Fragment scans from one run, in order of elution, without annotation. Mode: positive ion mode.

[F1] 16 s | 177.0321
(56.9654, 21) (76.9986, 51) (86.0039, 134) (87.0019, 26) (95.0090, 39) (97.9947, 28) (98.9921, 35) (106.9999, 384) (107.9976, 274) (108.9951, 65)
(116.0051, 999) (117.0028, 733) (125.0104, 101) (126.0083, 64) (131.9741, 51) (132.9607, 22) (133.9897, 126) (137.0014, 23) (137.9990, 55) (146.0064, 44)
(147.0049, 72) (148.9548, 21) (157.0058, 45) (159.0213, 27) (175.0163, 68) (177.0318, 27)

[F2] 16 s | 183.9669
(61.0112, 76) (62.0190, 620) (71.9296, 21) (72.9373, 28) (79.0215, 976) (90.9477, 25) (105.9803, 90) (114.9858, 999) (115.9811, 52) (116.9088, 22)
(123.9911, 898) (134.9193, 214) (136.9771, 31) (137.9764, 37) (144.9874, 952) (145.9827, 22) (146.9819, 23) (150.9507, 422) (152.9297, 55) (153.9933, 54)
(159.0064, 85) (167.9530, 103) (168.9612, 649) (169.9617, 48)

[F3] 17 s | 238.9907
(55.9350, 79) (61.0111, 134) (71.9297, 55) (72.9375, 86) (90.9477, 76) (101.9636, 137) (105.9166, 74) (114.9351, 145) (116.9503, 229) (117.9166, 68)
(130.9661, 409) (133.9478, 260) (134.9553, 364) (148.9768, 136) (150.9506, 230) (151.9584, 222) (152.9656, 93) (162.9743, 999) (164.9536, 57) (165.9373, 121)
(168.9609, 71) (178.9451, 550) (178.9867, 534) (182.9642, 58) (183.9478, 107) (196.9559, 637) (208.9795, 79) (238.9901, 182)

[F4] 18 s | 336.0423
(90.9478, 67) (101.9496, 227) (119.9603, 89) (130.9659, 68) (134.9555, 420) (142.0185, 75) (150.9503, 259) (152.9660, 181) (158.9972, 116) (177.0078, 147)
(178.9452, 999) (179.9631, 192) (186.0071, 81) (196.9559, 949) (197.9737, 636) (199.0159, 176) (200.0236, 117) (204.0185, 188) (210.0080, 134) (214.0384, 174)
(215.9837, 173) (228.0185, 301) (244.0119, 97) (256.9585, 408) (257.9314, 316) (257.9766, 235) (276.0388, 69) (336.0420, 186)

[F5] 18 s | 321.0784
(56.9653, 44) (84.9599, 937) (86.9641, 28) (97.9913, 52) (100.0069, 115) (102.9701, 80) (118.0171, 346) (136.0276, 55) (156.0326, 46) (162.9731, 538)
(164.9683, 312) (174.0429, 52) (180.9836, 999) (181.9867, 33) (182.9790, 509) (198.9939, 109) (199.0747, 87) (200.9896, 38) (201.0542, 29) (217.0856, 405)
(228.0141, 31) (235.0957, 25) (240.9873, 149) (242.9822, 347) (243.0642, 131) (259.0385, 35) (261.0379, 38) (261.0750, 249)

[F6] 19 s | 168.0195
(61.0112, 231) (62.0190, 100) (62.9904, 630) (64.9862, 47) (71.9296, 24) (72.9375, 47) (78.0136, 999) (79.0214, 364) (80.0094, 59) (81.0173, 28)
(89.9398, 37) (90.9476, 44) (99.0110, 86) (108.0162, 605) (114.9857, 161) (123.9910, 124) (129.0124, 94) (131.0066, 73) (134.9194, 65) (134.9556, 434)
(136.9516, 30) (138.0177, 342) (144.9874, 195) (145.9851, 46) (150.9506, 410) (151.9512, 21) (152.9308, 25) (152.9662, 226)

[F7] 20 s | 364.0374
(54.0268, 38) (92.0047, 55) (93.9792, 41) (112.9556, 98) (126.0546, 74) (149.8217, 40) (201.0083, 116) (202.9869, 52) (226.9868, 167) (228.0186, 147)
(240.0182, 131) (241.9974, 329) (244.9973, 396) (256.0133, 583) (258.9761, 93) (260.0070, 49) (276.9879, 89) (286.0237, 999) (288.0201, 52)

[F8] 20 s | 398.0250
(53.0008, 31) (135.1343, 36) (169.8054, 40) (227.0106, 999) (245.0212, 90) (259.0379, 185) (280.0547, 44) (320.0111, 448) (348.0161, 39)

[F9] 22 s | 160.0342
(63.9983, 35) (65.9940, 38) (79.0215, 728) (80.0207, 219) (80.0248, 623) (81.0172, 999) (82.0205, 662)

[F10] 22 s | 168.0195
(61.0111, 248) (62.0190, 102) (62.9904, 706) (64.9862, 46) (71.9296, 27) (72.9375, 43) (78.0136, 999) (79.0214, 378) (80.0094, 75) (81.0172, 28)
(89.9400, 26) (90.9476, 50) (99.0110, 69) (108.0162, 453) (114.9858, 173) (115.9837, 27) (123.9910, 153) (129.0122, 71) (131.0065, 43) (134.9194, 62)
(134.9556, 464) (135.9574, 26) (136.9519, 29) (138.0177, 224) (144.9873, 220) (145.9855, 64) (150.9505, 453) (152.9663, 249)

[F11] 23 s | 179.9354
(55.9349, 39) (61.0112, 56) (71.9297, 81) (72.9374, 40) (87.9066, 33) (90.9477, 61) (91.0543, 203) (101.0030, 999) (102.0072, 103) (105.9169, 65)
(117.9168, 20) (118.0646, 30) (118.9244, 71) (119.0489, 31) (119.9997, 39) (134.9195, 29) (136.9348, 46) (144.0802, 38) (151.9582, 35) (153.9380, 26)
(162.0908, 624)

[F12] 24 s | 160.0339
(63.9982, 40) (65.9940, 45) (79.0214, 700) (80.0207, 215) (80.0248, 633) (81.0172, 999) (82.0205, 613)

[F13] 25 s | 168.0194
(61.0112, 222) (62.0190, 97) (62.9904, 603) (64.9862, 37) (72.9375, 44) (78.0136, 999) (79.0214, 386) (80.0094, 73) (89.9398, 37) (90.9478, 33)
(99.0108, 65) (108.0162, 400) (114.9857, 193) (115.9837, 26) (123.9911, 158) (124.9893, 23) (129.0123, 75) (131.0068, 51) (134.9195, 59) (134.9556, 441)
(136.9517, 30) (138.0177, 218) (144.9874, 205) (145.9852, 60) (150.9506, 424) (151.9528, 28) (152.9302, 36) (152.9661, 243)

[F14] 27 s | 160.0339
(63.9983, 42) (65.9941, 47) (79.0217, 748) (80.0209, 220) (80.0250, 620) (81.0174, 999) (82.0207, 677)

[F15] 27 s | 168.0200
(61.0113, 219) (62.0191, 112) (62.9905, 636) (64.9863, 38) (71.9298, 22) (72.9375, 41) (78.0138, 999) (79.0216, 386) (80.0096, 58) (81.0173, 26)
(90.9479, 52) (99.0112, 47) (108.0164, 329) (114.9860, 182) (123.9913, 130) (124.9893, 24) (129.0124, 62) (131.0072, 42) (134.9196, 60) (134.9559, 445)
(135.9578, 25) (136.9519, 37) (138.0181, 176) (144.9878, 211) (145.9856, 60) (150.9509, 434) (152.9311, 27) (152.9665, 259)

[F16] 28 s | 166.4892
(61.0114, 294) (62.0191, 203) (62.9906, 667) (64.0149, 27) (78.0139, 999) (79.0217, 549) (88.9528, 68) (89.0715, 54) (113.9888, 86) (114.9862, 134)
(115.9841, 95) (122.9937, 82) (123.9913, 83) (124.9899, 97) (132.9605, 250) (134.9191, 44) (134.9565, 200) (143.9903, 171) (144.9879, 116) (148.9560, 247)
(150.9516, 214) (150.9712, 145) (152.9667, 99) (153.9593, 60)

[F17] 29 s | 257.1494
(61.0114, 74) (72.9376, 48) (79.0217, 68) (89.9402, 60) (90.9479, 43) (118.9247, 25) (118.9426, 24) (134.9561, 999) (135.9577, 22) (150.9512, 664)
(152.9668, 422) (168.9617, 175) (178.9460, 667) (179.9482, 25) (196.9566, 899) (197.9579, 31) (239.1385, 31)

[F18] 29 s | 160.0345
(63.9985, 43) (65.9942, 51) (79.0217, 730) (80.0210, 202) (80.0251, 646) (81.0175, 999) (82.0208, 647)

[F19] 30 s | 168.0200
(61.0113, 238) (62.0191, 103) (62.9906, 669) (64.9863, 36) (71.9298, 23) (72.9375, 46) (78.0138, 999) (79.0216, 408) (80.0096, 59) (81.0173, 24)
(89.9400, 31) (90.9479, 43) (99.0114, 38) (108.0165, 313) (114.9860, 180) (123.9913, 153) (129.0129, 58) (131.0072, 33) (134.9197, 66) (134.9560, 444)
(135.9570, 27) (136.9522, 40) (138.0180, 170) (144.9878, 190) (145.9856, 47) (150.9510, 419) (152.9312, 29) (152.9666, 251)

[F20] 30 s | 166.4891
(61.0113, 232) (62.0191, 189) (62.9906, 624) (64.0149, 28) (78.0138, 999) (79.0217, 480) (81.0171, 49) (87.9444, 31) (88.9527, 50) (113.9886, 92)
(114.9862, 158) (115.9836, 45) (122.9937, 106) (123.9917, 65) (124.9899, 56) (132.9606, 257) (134.9198, 38) (134.9558, 193) (137.1712, 33) (143.9903, 193)
(144.9877, 94) (148.9553, 258) (150.9511, 217) (150.9711, 116) (152.9664, 71) (153.9595, 60) (153.9935, 35)

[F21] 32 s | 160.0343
(63.9984, 35) (65.9941, 53) (79.0216, 748) (80.0209, 213) (80.0250, 628) (81.0174, 999) (82.0206, 655)

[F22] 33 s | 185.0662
(61.0113, 29) (62.0191, 91) (62.9905, 83) (65.0062, 689) (78.0138, 267) (79.0216, 245) (107.0525, 999) (114.9861, 76) (115.9842, 30) (123.9913, 74)
(124.9913, 192) (134.9196, 28) (137.9768, 21) (145.9872, 93) (150.9513, 32) (151.9437, 23) (152.9507, 32) (153.9593, 119) (154.9928, 85) (168.9609, 62)
(168.9830, 20) (170.9612, 26)

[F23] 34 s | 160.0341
(63.9984, 38) (65.9942, 50) (79.0218, 720) (80.0210, 189) (80.0251, 630) (81.0175, 999) (82.0208, 608)

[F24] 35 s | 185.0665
(62.0191, 24) (65.0061, 303) (78.0137, 63) (79.0216, 122) (107.0524, 999) (124.9913, 47) (145.9871, 26) (153.9588, 28) (154.9932, 23)

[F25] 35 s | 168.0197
(61.0113, 235) (62.0191, 109) (62.9905, 689) (64.9862, 43) (71.9297, 24) (72.9376, 54) (78.0138, 999) (79.0216, 410) (80.0095, 55) (81.0174, 25)
(89.9401, 38) (90.9479, 43) (99.0112, 42) (108.0164, 330) (114.9859, 164) (123.9912, 156) (129.0126, 45) (131.0067, 31) (134.9198, 71) (134.9559, 433)
(135.9578, 24) (136.9519, 37) (138.0179, 183) (144.9876, 231) (145.9856, 63) (150.9509, 422) (151.9521, 23) (152.9664, 269)

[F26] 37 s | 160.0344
(63.9984, 43) (65.9941, 45) (79.0216, 680) (80.0208, 206) (80.0250, 661) (81.0174, 999) (82.0207, 655) (118.0014, 22)

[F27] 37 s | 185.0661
(61.0113, 21) (62.0191, 66) (62.9906, 53) (65.0062, 319) (78.0138, 180) (79.0217, 195) (107.0526, 999) (114.9860, 34) (115.9846, 22) (123.9911, 30)
(124.9913, 126) (145.9869, 82) (153.9591, 87) (154.9935, 43) (168.9612, 24) (170.9620, 23)

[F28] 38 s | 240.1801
(84.9600, 999) (102.9704, 90) (134.9785, 29) (162.9735, 470) (180.9840, 883) (198.9946, 113)

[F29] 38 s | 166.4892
(61.0113, 199) (62.0192, 190) (62.9905, 523) (72.9377, 43) (78.0139, 999) (79.0217, 554) (81.0173, 36) (88.9527, 64) (113.9886, 115) (114.9860, 174)
(115.9847, 46) (116.0056, 35) (120.0805, 58) (122.9937, 62) (123.9913, 114) (124.9899, 114) (132.9606, 244) (134.9192, 48) (134.9556, 195) (143.9901, 192)
(144.9875, 59) (145.9858, 40) (148.9559, 339) (150.9513, 195) (150.9714, 158) (152.9667, 86) (153.9587, 39) (154.9930, 46)

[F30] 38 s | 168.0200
(61.0113, 209) (62.0191, 99) (62.9905, 657) (64.9863, 41) (71.9298, 25) (72.9375, 37) (78.0138, 999) (79.0216, 354) (80.0097, 69) (81.0172, 31)
(89.9404, 35) (90.9478, 35) (99.0113, 34) (108.0165, 298) (114.9860, 131) (123.9913, 152) (129.0126, 56) (131.0071, 34) (134.9197, 67) (134.9560, 416)
(136.9517, 33) (138.0180, 169) (144.9877, 237) (145.9856, 50) (150.9509, 409) (151.9524, 23) (152.9303, 27) (152.9666, 242)

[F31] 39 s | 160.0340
(63.9985, 37) (65.9942, 46) (79.0217, 717) (80.0210, 215) (80.0251, 660) (81.0175, 999) (82.0208, 650)

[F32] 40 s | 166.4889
(61.0114, 216) (62.0191, 204) (62.9905, 616) (64.0148, 38) (78.0138, 999) (79.0217, 511) (88.9530, 71) (113.9885, 129) (114.9859, 224) (115.9843, 60)
(122.9935, 121) (123.9913, 92) (124.9912, 102) (127.1366, 39) (132.9609, 176) (134.9562, 170) (143.9898, 177) (144.9873, 93) (148.9557, 264) (150.9512, 183)
(150.9713, 121) (152.9666, 109) (153.9596, 57)

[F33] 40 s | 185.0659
(61.0112, 73) (62.0191, 196) (62.9906, 179) (65.0062, 331) (70.8980, 33) (74.9743, 38) (78.0138, 519) (78.0506, 34) (79.0216, 576) (92.0111, 60)
(107.0525, 999) (114.9861, 150) (115.9846, 93) (123.9911, 84) (124.9915, 336) (125.9706, 42) (134.9196, 75) (144.9874, 59) (145.9869, 268) (150.9511, 71)
(152.9511, 94) (153.9590, 287) (154.9933, 176) (168.9615, 57) (170.9612, 111)

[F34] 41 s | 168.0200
(61.0113, 218) (62.0191, 106) (62.9905, 642) (64.9863, 44) (71.9297, 20) (72.9376, 33) (78.0138, 999) (79.0216, 374) (80.0095, 53) (89.9401, 33)
(90.9478, 43) (99.0111, 61) (108.0164, 376) (114.9860, 180) (115.9840, 24) (123.9912, 158) (129.0124, 46) (131.0069, 41) (134.9197, 73) (134.9559, 440)
(135.9568, 24) (136.9523, 39) (138.0180, 183) (144.9876, 216) (145.9857, 55) (150.9509, 416) (151.9527, 22) (152.9665, 236)

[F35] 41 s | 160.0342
(63.9984, 38) (65.9941, 54) (79.0216, 747) (80.0208, 191) (80.0250, 627) (81.0174, 999) (82.0207, 664)

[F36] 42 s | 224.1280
(55.9350, 106) (55.9374, 30) (61.0112, 197) (62.0191, 999) (62.0606, 231) (71.9297, 104) (72.9375, 90) (74.0319, 32) (87.9065, 63) (89.9402, 37)
(90.9480, 120) (118.9247, 77) (119.0012, 37) (134.9559, 81) (136.9351, 60) (137.0113, 136) (139.0634, 44) (150.9514, 44) (165.0065, 218) (167.8192, 40)
(178.9448, 49) (179.9537, 105) (183.0166, 42) (224.1278, 195)

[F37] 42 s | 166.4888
(61.0112, 260) (62.0191, 211) (62.9904, 642) (65.9901, 40) (69.9709, 38) (76.0073, 38) (78.0137, 999) (79.0215, 592) (81.0176, 61) (88.9526, 65)
(99.0698, 37) (108.0114, 44) (114.9860, 107) (122.9932, 115) (123.9910, 92) (124.9910, 41) (132.9604, 276) (134.9197, 56) (134.9559, 148) (143.9897, 192)
(144.9876, 122) (145.9862, 85) (148.9551, 196) (149.8710, 42) (150.9508, 211) (150.9711, 98) (152.9670, 63) (153.9587, 71)

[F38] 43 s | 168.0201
(61.0113, 235) (62.0191, 106) (62.9905, 636) (64.9863, 44) (71.9299, 22) (72.9376, 47) (78.0138, 999) (79.0216, 355) (80.0096, 68) (81.0173, 25)
(89.9402, 25) (90.9478, 50) (99.0112, 55) (108.0164, 344) (114.9860, 150) (123.9912, 124) (129.0125, 53) (131.0068, 36) (134.9197, 71) (134.9559, 439)
(136.9520, 35) (138.0181, 188) (144.9877, 195) (145.9855, 50) (150.9510, 414) (152.9466, 29) (152.9665, 221) (154.9625, 22)

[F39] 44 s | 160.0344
(63.9983, 34) (65.9942, 40) (79.0217, 775) (80.0209, 217) (80.0251, 640) (81.0174, 999) (82.0207, 655)

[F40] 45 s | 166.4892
(61.0112, 258) (62.0190, 212) (62.9905, 637) (78.0138, 999) (79.0217, 675) (92.0098, 68) (113.9883, 192) (114.9862, 159) (120.0803, 71) (122.9937, 80)
(123.9912, 98) (124.9906, 113) (132.9607, 206) (134.9201, 59) (134.9560, 115) (143.9900, 181) (144.9878, 172) (145.9863, 103) (148.9559, 299) (150.9509, 204)
(150.9708, 101) (152.9663, 110) (153.9589, 67)

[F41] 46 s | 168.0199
(61.0113, 218) (62.0192, 93) (62.9906, 596) (64.9863, 32) (72.9376, 41) (74.0606, 27) (78.0139, 999) (79.0217, 362) (80.0096, 56) (89.9403, 32)
(90.9482, 54) (99.0113, 54) (107.9505, 22) (108.0165, 350) (114.9861, 156) (115.9840, 27) (123.9914, 132) (129.0128, 55) (131.0073, 40) (134.9198, 53)
(134.9561, 411) (136.9523, 28) (138.0182, 204) (144.9878, 208) (145.9859, 45) (150.9511, 393) (152.9304, 25) (152.9667, 221)

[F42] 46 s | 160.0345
(63.9983, 35) (65.9941, 46) (79.0216, 734) (80.0208, 213) (80.0250, 612) (81.0173, 999) (82.0206, 619)

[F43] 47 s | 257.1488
(56.9429, 22) (61.0112, 75) (72.9375, 39) (79.0216, 70) (89.9401, 51) (90.9479, 55) (118.9422, 33) (134.9559, 996) (135.9570, 20) (150.9508, 728)
(152.9664, 479) (168.9612, 197) (178.9456, 684) (196.9562, 999) (197.9580, 38) (199.1075, 71) (219.9721, 25)

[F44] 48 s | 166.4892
(61.0113, 184) (62.0191, 223) (62.9906, 542) (78.0138, 999) (79.0216, 448) (81.0174, 60) (88.9529, 88) (90.9482, 56) (114.9858, 192) (115.9838, 95)
(120.0804, 63) (122.9940, 43) (123.9915, 111) (124.9903, 93) (125.0822, 42) (132.9606, 160) (134.9195, 70) (134.9557, 182) (143.9897, 105) (144.9874, 93)
(145.9859, 41) (148.9562, 212) (150.9510, 106) (150.9709, 66) (152.9665, 96) (153.9599, 40)

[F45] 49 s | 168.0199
(61.0113, 212) (62.0191, 108) (62.9905, 687) (64.9862, 46) (71.9298, 30) (72.9376, 58) (78.0138, 999) (79.0216, 369) (80.0096, 72) (89.9400, 41)
(90.9479, 46) (99.0113, 61) (108.0164, 412) (114.9859, 176) (123.9914, 139) (129.0124, 64) (131.0064, 56) (134.9197, 76) (134.9559, 471) (135.9572, 24)
(136.9523, 46) (138.0180, 176) (144.9877, 240) (145.9851, 45) (150.9509, 458) (152.9304, 31) (152.9466, 35) (152.9664, 230)

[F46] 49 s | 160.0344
(63.9985, 38) (65.9942, 54) (79.0217, 712) (80.0209, 213) (80.0251, 603) (81.0175, 999) (82.0207, 623)

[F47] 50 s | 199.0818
(57.0705, 169) (65.0062, 999) (79.0216, 103) (121.0680, 845)

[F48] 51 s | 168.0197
(55.9351, 25) (61.0113, 227) (62.0192, 102) (62.9906, 641) (64.9863, 39) (71.9298, 28) (72.9376, 39) (78.0138, 999) (79.0216, 359) (80.0096, 71)
(89.9403, 40) (90.9480, 38) (99.0114, 74) (108.0165, 406) (114.9860, 137) (115.9841, 38) (123.9913, 156) (124.9899, 26) (129.0125, 59) (131.0071, 54)
(134.9195, 59) (134.9560, 416) (136.9520, 38) (138.0181, 271) (144.9877, 225) (145.9856, 75) (150.9510, 422) (152.9665, 212)

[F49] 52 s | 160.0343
(63.9983, 40) (65.9941, 42) (79.0216, 723) (80.0208, 212) (80.0250, 647) (81.0174, 999) (82.0206, 677)

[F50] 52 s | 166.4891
(61.0112, 191) (62.0192, 304) (62.9906, 621) (64.0149, 57) (78.0138, 999) (79.0216, 601) (80.0243, 42) (84.9601, 94) (88.9530, 126) (113.9885, 70)
(114.9860, 220) (115.9838, 121) (123.9915, 183) (124.9898, 170) (132.9605, 181) (134.9561, 205) (143.9895, 76) (144.9877, 213) (145.9859, 63) (148.9555, 204)
(148.9663, 48) (150.9512, 222) (150.9712, 132) (152.9667, 89) (153.9589, 94) (157.0111, 80)

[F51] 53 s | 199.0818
(57.0706, 381) (65.0062, 302) (79.0217, 42) (121.0681, 999)

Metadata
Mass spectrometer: LTQ Orbitrap
Preparation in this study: Pure compounds analysed by LC-MS/MS on an LTQ Orbitrap in positive ion mode.
Study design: A set of pure natural compounds isolated from various plant species by a company, run as standards for MS/MS spectral library building. No experimental comparison is designed.
Run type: standard
Method: LTQ Orbitrap, positive mode
Material: pure plant-isolated natural compound
Title: MSMS-Chooser-[PF078-Stds-01]
